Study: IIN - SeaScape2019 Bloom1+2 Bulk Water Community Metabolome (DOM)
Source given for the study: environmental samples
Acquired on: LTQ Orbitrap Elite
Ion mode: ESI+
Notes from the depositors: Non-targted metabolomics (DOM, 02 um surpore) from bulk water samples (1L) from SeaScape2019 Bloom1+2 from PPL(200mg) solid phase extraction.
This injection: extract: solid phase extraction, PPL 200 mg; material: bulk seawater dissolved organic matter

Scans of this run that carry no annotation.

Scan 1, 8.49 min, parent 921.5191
mz	norm. int.
921.520	100

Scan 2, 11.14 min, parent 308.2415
mz	norm. int.
291.157	41
290.179	100
248.134	44
239.029	35
225.135	35
224.229	38
224.113	41
215.911	40
166.886	36
147.148	35
136.987	34
113.100	44
110.844	38
64.977	38
55.064	38

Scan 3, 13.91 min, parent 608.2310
mz	norm. int.
608.237	100
565.395	2
492.154	39
491.150	11
473.142	3
429.118	2
404.176	9
403.173	3
385.092	4
376.143	8
375.142	5
354.164	3
353.158	3
327.161	2
325.129	2
305.099	2
296.120	6
295.118	7
293.101	5
281.103	3
255.086	4
194.054	2
193.048	5

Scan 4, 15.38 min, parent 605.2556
mz	norm. int.
605.253	100
583.315	6
544.649	5
489.172	31
457.144	8
452.783	6
441.151	8
385.091	10
381.328	6
366.722	5
351.180	12
341.064	11
323.149	5
295.117	84
293.136	78
275.128	8
255.085	20
253.107	15
235.097	6
224.921	6
217.087	11
211.843	5
207.064	26
193.049	25
189.055	19
176.893	5
163.830	5
149.022	38

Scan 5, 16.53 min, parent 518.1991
mz	norm. int.
402.126	14
401.124	4
384.114	13
336.151	5
236.099	9
235.096	8
185.077	25
184.073	100
150.027	5
149.023	12

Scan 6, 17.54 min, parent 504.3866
mz	norm. int.
504.388	100
413.291	1
341.269	1
313.273	2
168.078	1
86.096	1

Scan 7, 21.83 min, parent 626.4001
mz	norm. int.
626.400	98
594.374	100
274.068	29

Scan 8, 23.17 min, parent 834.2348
mz	norm. int.
420.988	10
417.036	11
415.034	14
375.078	13
374.080	13
373.079	15
361.025	26
360.026	22
359.027	35
357.066	50
356.069	37
355.069	68
346.973	10
344.975	12
303.018	15
301.058	42
300.061	32
299.061	100
285.009	23
268.977	10
241.091	20
240.094	21
239.094	86
225.042	27
168.055	11
167.055	66
149.045	12
91.057	33

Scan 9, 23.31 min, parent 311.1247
mz	norm. int.
311.125	52
160.949	9
142.938	100

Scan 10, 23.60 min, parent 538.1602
mz	norm. int.
417.033	25
416.036	5
361.025	19
360.028	5
359.027	6
346.973	22
345.976	7
344.974	9
301.058	100
300.061	45
299.061	85
283.049	5
281.049	4
241.091	6
239.094	12
225.061	4
223.063	7
169.051	14
168.055	10
167.055	51
149.044	13
91.057	15
